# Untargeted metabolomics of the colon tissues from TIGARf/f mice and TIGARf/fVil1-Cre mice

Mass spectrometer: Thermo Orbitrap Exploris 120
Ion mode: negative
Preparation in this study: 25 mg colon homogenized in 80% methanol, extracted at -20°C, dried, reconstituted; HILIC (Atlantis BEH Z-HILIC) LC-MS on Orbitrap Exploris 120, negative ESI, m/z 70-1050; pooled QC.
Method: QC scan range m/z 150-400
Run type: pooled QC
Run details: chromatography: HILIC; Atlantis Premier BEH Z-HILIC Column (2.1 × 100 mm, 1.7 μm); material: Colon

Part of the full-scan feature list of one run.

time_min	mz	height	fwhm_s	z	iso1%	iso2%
0.02	257.212	5.1e3	14	-	-	-
0.04	340.935	6.3e3	7	-	-	-
0.04	362.982	4.4e3	2	-	-	-
0.04	196.142	3.4e3	3	-	-	-
0.05	168.965	6.2e3	6	-	-	-
0.05	291.063	4.2e3	9	-	-	-
0.05	194.082	3.9e3	5	-	-	-
0.05	242.184	3.3e3	10	-	-	-
0.05	169.982	5.1e3	4	-	-	-
0.05	221.082	4.9e3	5	-	-	-
0.05	312.886	4.2e3	4	-	-	-
0.05	396.218	3.9e3	13	-	-	-
0.05	232.965	3.9e3	13	-	-	-
0.06	243.062	4.2e3	18	-	-	-
0.06	211.036	3.7e3	5	-	-	-
0.07	169.013	5.3e3	6	-	-	-
0.07	235.985	4.6e3	8	-	-	-
0.07	233.948	4.2e3	10	-	-	-
0.07	192.911	4.2e3	9	-	-	-
0.07	167.108	3.7e3	4	-	-	-
0.08	220.936	4.9e3	11	-	-	-
0.08	270.207	4.8e3	8	-	-	-
0.08	339.927	4.1e3	13	-	-	-
0.09	262.913	5.7e3	20	-	-	-
0.09	383.107	5.1e3	8	-	-	-
0.09	182.988	4.6e3	20	-	-	-
0.09	166.066	4.3e3	19	-	-	-
0.09	217.010	3.3e3	5	-	-	-
0.10	282.795	3.5e3	5	-	-	-
0.10	177.906	3.2e3	4	-	-	-
0.11	295.227	5.6e3	16	-	-	-
0.11	335.080	4.2e3	8	-	-	-
0.11	181.009	4.2e3	8	-	-	-
0.11	389.916	4.0e3	5	-	-	-
0.11	262.072	4.0e3	10	-	-	-
0.11	196.911	3.7e3	8	-	-	-
0.11	168.982	2.5e4	9	-	-	-
0.11	168.980	2.2e4	16	-	-	-
0.11	259.931	5.5e3	7	-	-	-
0.11	177.092	5.1e3	20	-	-	-
0.11	244.903	4.9e3	5	-	-	-
0.11	368.930	4.5e3	6	-	-	-
0.11	179.071	4.2e3	8	-	-	-
0.11	278.997	4.2e3	8	-	-	-
0.11	282.975	3.9e3	6	-	-	-
0.11	173.046	3.4e3	9	-	-	-
0.12	334.847	5.5e3	21	-	-	-
0.12	225.111	5.3e3	15	-	-	-
0.12	256.903	4.7e3	19	-	-	-
0.12	218.168	4.6e3	6	-	-	-
0.12	238.181	3.7e3	8	-	-	-
0.12	323.221	3.4e3	4	-	-	-
0.12	186.906	3.3e3	4	-	-	-
0.13	384.929	5.2e3	11	-	-	-
0.13	168.148	4.4e3	9	-	-	-
0.13	308.816	3.8e3	11	-	-	-
0.13	259.908	3.6e3	10	-	-	-
0.13	158.035	3.4e3	10	-	-	-
0.14	347.860	6.2e3	20	-	-	-
0.14	244.961	4.8e3	4	-	-	-
0.14	176.035	4.6e3	4	-	-	-
0.14	283.228	3.9e3	5	-	-	-
0.14	230.916	3.8e3	3	-	-	-
0.14	213.113	3.8e3	7	-	-	-
0.14	167.108	3.4e3	4	-	-	-
0.15	267.913	4.5e3	9	-	-	-
0.15	306.062	4.2e3	19	-	-	-
0.16	248.166	4.5e3	16	-	-	-
0.16	264.159	4.1e3	6	-	-	-
0.16	229.930	3.6e3	5	-	-	-
0.17	184.009	6.0e3	20	-	-	-
0.17	309.911	5.7e3	15	-	-	-
0.17	317.212	4.6e3	9	-	-	-
0.17	350.244	4.6e3	12	-	-	-
0.17	228.799	4.1e3	10	-	-	-
0.17	174.002	3.9e3	4	-	-	-
0.17	184.142	3.8e3	16	-	-	-
0.17	172.098	3.3e3	5	-	-	-
0.17	290.883	3.2e3	5	-	-	-
0.18	255.251	6.0e3	8	-	-	-
0.18	155.083	4.6e3	13	-	-	-
0.18	315.893	3.8e3	3	-	-	-
0.18	252.197	3.7e3	3	-	-	-
0.18	217.066	4.6e3	16	-	-	-
0.18	347.011	4.4e3	14	-	-	-
0.18	204.000	4.1e3	11	-	-	-
0.18	285.950	4.0e3	7	-	-	-
0.19	169.002	8.7e3	15	-	-	-
0.19	233.924	5.6e3	20	-	-	-
0.19	224.023	4.9e3	11	-	-	-
0.19	197.994	4.8e3	20	-	-	-
0.19	285.243	4.4e3	6	-	-	-
0.19	305.891	4.4e3	11	-	-	-
0.19	367.357	4.2e3	6	-	-	-
0.19	295.838	4.2e3	20	-	-	-
0.19	168.974	4.1e3	4	-	-	-
0.20	298.156	4.5e3	15	-	-	-
0.20	186.958	4.0e3	4	-	-	-
0.20	194.090	3.6e3	4	-	-	-
0.20	194.082	3.5e3	4	-	-	-
0.20	242.986	3.5e3	10	-	-	-
0.21	217.960	7.2e3	21	-	-	-
0.21	374.920	5.4e3	9	-	-	-
0.21	259.931	4.6e3	4	-	-	-
0.21	385.960	4.0e3	4	-	-	-
0.21	194.989	3.7e3	10	-	-	-
0.21	302.917	3.4e3	7	-	-	-
0.22	365.956	6.3e3	20	-	-	-
0.22	362.982	5.6e3	16	-	-	-
0.22	288.898	3.9e3	13	-	-	-
0.22	189.067	3.8e3	4	-	-	-
0.22	168.031	3.8e3	5	-	-	-
0.22	313.165	3.2e3	4	-	-	-
0.23	265.904	4.6e3	6	-	-	-
0.23	180.066	4.5e3	11	-	-	-
0.23	282.795	4.1e3	7	-	-	-
0.24	222.150	6.9e3	19	-	-	-
0.24	286.884	4.4e3	11	-	-	-
0.24	340.935	3.7e3	9	-	-	-
0.24	293.138	3.7e3	3	-	-	-
0.25	280.155	4.3e3	19	-	-	-
0.25	155.071	4.3e3	19	-	-	-
0.25	265.008	4.1e3	11	-	-	-
0.25	347.989	3.7e3	6	-	-	-
0.25	323.221	3.3e3	5	-	-	-
0.26	255.247	4.7e3	6	-	-	-
0.26	386.942	4.0e3	8	-	-	-
0.27	202.026	5.5e3	21	-	-	-
0.27	220.914	5.3e3	20	-	-	-
0.27	322.993	4.0e3	8	-	-	-
0.27	168.981	2.5e4	7	-	-	-
0.27	295.155	4.9e3	20	-	-	-
0.27	154.087	4.6e3	13	-	-	-
0.27	218.976	4.5e3	4	-	-	-
0.27	377.894	4.2e3	4	-	-	-
0.27	313.239	3.9e3	3	-	-	-
0.27	230.916	3.9e3	9	-	-	-
0.27	339.927	3.9e3	4	-	-	-
0.27	310.175	3.7e3	7	-	-	-
0.27	252.197	3.3e3	4	-	-	-
0.28	202.906	3.9e3	9	-	-	-
0.28	318.289	3.7e3	5	-	-	-
0.29	168.148	4.3e3	7	-	-	-
0.29	221.082	4.3e3	13	-	-	-
0.29	243.197	4.2e3	6	-	-	-
0.29	186.958	3.7e3	4	-	-	-
0.29	177.906	3.6e3	8	-	-	-
0.29	204.000	3.5e3	3	-	-	-
0.30	168.982	2.6e4	5	-	-	-
0.30	384.929	5.0e3	6	-	-	-
0.30	304.940	4.6e3	4	-	-	-
0.30	163.896	4.0e3	5	-	-	-
0.30	259.931	3.8e3	3	-	-	-
0.31	261.906	4.2e3	4	-	-	-
0.32	217.836	7.0e3	21	-	-	-
0.32	282.975	4.3e3	4	-	-	-
0.32	317.890	3.5e3	4	-	-	-
0.34	226.830	5.2e3	18	-	-	-
0.35	167.038	2.5e4	2	-	-	-
0.35	150.009	1.8e4	2	-	-	-
0.35	151.006	1.4e4	2	-	-	-
0.35	241.039	1.3e4	2	-	-	-
0.35	178.815	6.7e3	14	-	-	-
0.38	183.103	2.7e4	7	-	-	-
0.41	239.201	2.2e4	2	-	-	-
0.41	195.930	2.2e4	6	-	-	-
0.42	209.046	2.3e4	185	-	-	-
0.42	338.123	2.0e4	3	-	-	-
0.42	353.269	1.6e4	3	-	-	-
0.42	355.157	1.6e4	3	-	-	-
0.42	375.178	1.5e4	4	-	-	-
0.43	235.121	2.5e4	10	-	-	-
0.43	171.831	1.8e4	3	-	-	-
0.43	155.947	1.7e4	26	-	-	-
0.43	170.887	1.5e4	9	-	-	-
0.43	162.914	1.4e4	15	-	-	-
0.44	223.134	2.3e4	4	-	-	-
0.44	166.018	2.2e4	4	-	-	-
0.44	213.078	1.7e4	68	-	-	-
0.44	192.856	1.3e4	11	-	-	-
0.44	347.258	1.2e4	3	-	-	-
0.45	211.946	1.9e4	7	-	-	-
0.45	265.075	1.8e4	82	-	-	-
0.45	182.119	1.5e4	39	-	-	-
0.45	229.181	2.7e4	2	-	-	-
0.45	311.223	2.5e4	7	-	-	-
0.45	299.132	2.0e4	4	-	-	-
0.45	389.290	1.6e4	66	-	-	-
0.45	353.230	1.6e4	4	-	-	-
0.45	166.994	1.2e4	12	-	-	-
0.45	223.872	1.1e4	3	-	-	-
0.46	190.859	2.3e4	9	-	-	-
0.46	349.241	2.2e4	51	-	-	-
0.46	281.212	1.6e4	3	-	-	-
0.46	195.906	1.3e4	34	-	-	-
0.46	266.915	1.1e4	8	-	-	-
0.46	198.954	1.0e4	60	-	-	-
0.46	353.199	8.3e3	50	-	-	-
0.46	214.071	7.8e3	25	-	-	-
0.47	284.974	2.3e4	3	-	-	-
0.47	155.027	6.7e3	9	-	-	-
0.48	201.906	2.6e4	9	-	-	-
0.48	197.020	1.7e4	84	-	-	-
0.48	363.017	1.5e4	2	-	-	-
0.48	249.956	1.3e4	11	-	-	-
0.48	257.212	1.3e4	5	-	-	-
0.48	384.938	1.3e4	57	-	-	-
0.48	292.891	1.2e4	3	-	-	-
0.48	291.899	8.0e3	11	-	-	-
0.48	185.112	5.3e3	3	-	-	-
0.49	210.950	1.7e4	6	-	-	-
0.49	247.097	9.9e3	32	-	-	-
0.49	262.913	6.3e3	87	-	-	-
0.49	165.067	5.9e3	2	-	-	-
0.49	283.191	2.9e4	5	1	22	-
0.49	315.254	1.5e4	7	-	-	-
0.49	206.921	1.5e4	8	-	-	-
0.49	358.992	1.4e4	4	-	-	-
0.49	317.285	1.4e4	97	-	-	-
0.49	323.186	1.2e4	4	-	-	-
0.49	384.945	1.1e4	72	-	-	-
0.49	265.181	8.8e3	3	-	-	-
0.49	313.079	8.3e3	7	-	-	-
0.49	286.928	8.1e3	5	-	-	-
0.49	220.147	6.4e3	31	-	-	-
0.49	325.201	6.0e3	3	-	-	-
0.49	216.082	5.4e3	3	-	-	-
0.50	243.018	2.4e4	2	-	-	-
0.50	328.984	2.4e4	80	-	-	-
0.50	282.995	2.2e4	2	-	-	-
0.50	178.984	1.7e4	142	-	-	-
0.50	293.003	1.5e4	82	-	-	-
0.50	374.879	1.5e4	7	-	-	-
0.50	337.909	1.2e4	4	-	-	-
0.50	234.921	8.2e3	56	-	-	-
0.50	396.146	6.0e3	24	-	-	-
0.50	299.223	5.8e3	3	-	-	-
0.50	209.933	5.6e3	10	-	-	-
0.51	243.197	1.7e4	4	-	-	-
0.51	169.123	1.4e4	9	-	-	-
0.51	237.916	9.7e3	28	-	-	-
0.51	382.982	6.2e3	3	-	-	-
0.52	239.165	2.1e4	6	-	-	-
0.52	316.890	1.2e4	51	-	-	-
0.52	255.160	1.1e4	6	-	-	-
0.52	301.015	9.6e3	6	-	-	-
0.52	187.061	8.0e3	22	-	-	-
0.52	257.936	6.5e3	6	-	-	-
0.52	269.176	6.4e3	8	-	-	-
0.52	235.134	6.3e3	12	-	-	-
0.52	222.150	5.7e3	62	-	-	-
0.52	160.026	5.6e3	26	-	-	-
0.52	271.940	4.9e3	12	-	-	-
0.53	256.155	7.4e3	67	-	-	-
0.53	155.083	5.4e3	15	-	-	-
0.54	217.066	5.0e3	8	-	-	-
0.54	225.150	2.1e4	9	-	-	-
0.54	304.979	1.4e4	22	-	-	-
0.54	156.013	6.8e3	86	-	-	-
0.54	215.129	6.4e3	4	-	-	-
0.54	154.087	5.4e3	19	-	-	-
0.54	162.958	5.1e3	13	-	-	-
0.55	238.072	1.3e4	127	-	-	-
0.55	273.134	1.2e4	9	-	-	-
0.55	243.883	9.3e3	5	-	-	-
0.55	239.067	6.2e3	75	-	-	-
0.55	165.067	5.4e3	2	-	-	-
0.55	197.994	5.1e3	5	-	-	-
0.55	239.202	4.3e3	3	-	-	-
0.55	321.209	4.0e3	7	-	-	-
0.56	393.065	1.5e4	2	-	-	-
0.56	297.135	1.4e4	3	-	-	-
0.56	155.108	1.2e4	7	-	-	-
0.56	242.148	6.6e3	17	-	-	-
0.56	355.194	6.4e3	52	-	-	-
0.56	191.108	6.3e3	8	-	-	-
0.56	228.018	6.3e3	11	-	-	-
0.56	152.002	5.2e3	10	-	-	-
0.56	197.013	5.2e3	9	-	-	-
0.56	244.903	5.1e3	9	-	-	-
0.56	335.080	4.9e3	5	-	-	-
0.56	185.112	4.9e3	4	-	-	-
0.56	153.992	4.4e3	4	-	-	-
0.56	154.951	3.7e3	4	-	-	-
0.56	181.123	3.6e3	4	-	-	-
0.57	329.234	2.6e4	7	-	-	-
0.57	182.909	1.3e4	64	-	-	-
0.57	225.111	1.1e4	7	-	-	-
0.57	279.054	6.0e3	2	-	-	-
0.57	297.170	5.6e3	8	-	-	-
0.57	152.986	5.0e3	6	-	-	-
0.58	237.150	8.1e3	13	-	-	-
0.58	152.996	7.5e3	9	-	-	-
0.58	231.069	6.1e3	7	-	-	-
0.58	190.986	5.1e3	4	-	-	-
0.58	396.218	4.5e3	4	-	-	-
0.58	182.988	4.2e3	4	-	-	-
0.59	293.016	1.9e4	2	-	-	-
0.59	165.092	1.2e4	4	-	-	-
0.59	281.139	5.6e3	8	-	-	-
0.59	375.111	4.7e3	3	-	-	-
0.60	239.077	5.7e3	39	-	-	-
0.60	243.916	1.0e4	5	-	-	-
0.60	201.113	6.4e3	5	-	-	-
0.60	153.092	4.6e3	5	-	-	-
0.61	233.118	7.4e3	4	-	-	-
0.61	351.184	5.9e3	75	-	-	-
0.61	158.082	4.6e3	7	-	-	-
0.61	248.166	4.3e3	3	-	-	-
0.62	196.853	1.3e4	6	-	-	-
0.62	243.160	5.5e3	12	-	-	-
0.62	222.158	3.9e3	12	-	-	-
0.63	215.838	2.8e4	16	-	-	-
0.63	267.160	2.8e4	3	-	-	-
0.63	227.129	2.5e4	4	-	-	-
0.63	161.885	2.0e4	18	-	-	-
0.63	215.165	1.8e4	3	-	-	-
0.63	341.269	9.0e3	12	-	-	-
0.63	150.921	8.6e3	4	-	-	-
0.63	256.192	6.8e3	50	-	-	-
0.63	168.103	6.0e3	64	-	-	-
0.63	163.882	5.1e3	2	-	-	-
0.63	169.850	4.9e3	3	-	-	-
0.63	243.062	4.8e3	5	-	-	-
0.63	166.066	3.9e3	5	-	-	-
0.63	385.013	3.9e3	4	-	-	-
0.63	214.033	3.4e3	3	-	-	-
0.64	171.958	1.9e4	16	-	-	-
0.64	221.875	1.6e4	5	-	-	-
0.64	194.856	1.3e4	5	-	-	-
0.64	375.033	9.4e3	5	-	-	-
0.64	160.868	9.3e3	10	-	-	-
0.64	228.799	5.3e3	62	-	-	-
0.64	232.984	5.3e3	6	-	-	-
0.64	198.851	5.0e3	3	-	-	-
0.64	186.906	4.3e3	3	-	-	-
0.65	287.223	1.8e4	4	-	-	-
0.65	315.197	1.7e4	5	-	-	-
0.65	255.124	1.0e4	29	-	-	-
0.65	158.871	9.7e3	18	-	-	-
0.65	182.921	9.0e3	25	-	-	-
0.65	391.225	7.6e3	26	-	-	-
0.65	180.989	6.1e3	91	-	-	-
0.65	155.874	5.6e3	6	-	-	-
0.65	317.212	5.1e3	4	-	-	-
0.65	352.221	5.1e3	2	-	-	-
0.65	180.813	4.5e3	7	-	-	-
0.65	194.090	4.1e3	5	-	-	-
0.66	296.082	2.5e4	2	-	-	-
0.66	177.092	1.8e4	3	-	-	-
0.66	187.134	1.7e4	4	-	-	-
0.66	166.014	1.0e4	8	-	-	-
0.66	200.174	7.2e3	18	-	-	-
0.66	350.245	5.9e3	11	-	-	-
0.66	176.817	5.8e3	34	-	-	-
0.66	306.062	5.7e3	14	-	-	-
0.66	215.129	4.7e3	5	-	-	-
0.66	185.112	4.6e3	10	-	-	-
0.66	168.980	2.2e4	12	-	-	-
0.66	243.006	1.1e4	64	-	-	-
0.66	178.815	9.6e3	14	-	-	-
0.66	243.883	7.2e3	3	-	-	-
0.66	321.101	6.9e3	14	-	-	-
0.66	165.067	5.1e3	12	-	-	-
0.66	176.035	4.5e3	7	-	-	-
0.66	250.153	3.8e3	8	-	-	-
0.67	168.981	2.4e4	25	-	-	-
0.67	257.176	8.5e3	10	-	-	-
0.67	254.140	4.3e3	7	-	-	-
0.67	164.035	3.9e3	5	-	-	-
0.68	217.836	1.2e4	16	-	-	-
0.68	317.106	6.6e3	34	-	-	-
0.68	265.987	5.9e3	71	-	-	-
0.68	181.087	5.8e3	5	-	-	-
0.68	341.178	5.2e3	7	-	-	-
0.68	202.987	4.5e3	7	-	-	-
0.68	258.981	4.1e3	4	-	-	-
0.68	151.040	3.6e3	3	-	-	-
0.69	240.161	6.1e3	15	-	-	-
0.69	249.977	5.8e3	53	-	-	-
0.69	196.142	4.8e3	7	-	-	-
0.69	325.275	4.7e3	5	-	-	-
0.69	295.838	4.3e3	11	-	-	-
0.69	257.936	4.1e3	6	-	-	-
0.69	351.251	4.0e3	5	-	-	-
0.70	167.108	1.6e4	3	-	-	-
0.70	368.976	8.0e3	10	-	-	-
0.70	203.074	5.3e3	38	-	-	-
0.70	239.913	5.1e3	29	-	-	-
0.70	396.218	4.9e3	72	-	-	-
0.70	292.094	4.8e3	30	-	-	-
0.70	379.248	4.2e3	4	-	-	-
0.70	189.067	4.0e3	7	-	-	-
0.70	244.903	3.8e3	7	-	-	-
0.71	173.957	1.2e4	142	-	-	-
0.71	167.071	7.2e3	8	-	-	-
0.71	211.097	7.2e3	18	-	-	-
0.71	362.951	6.0e3	4	-	-	-
0.71	299.186	5.7e3	6	-	-	-
0.71	192.911	4.6e3	7	-	-	-
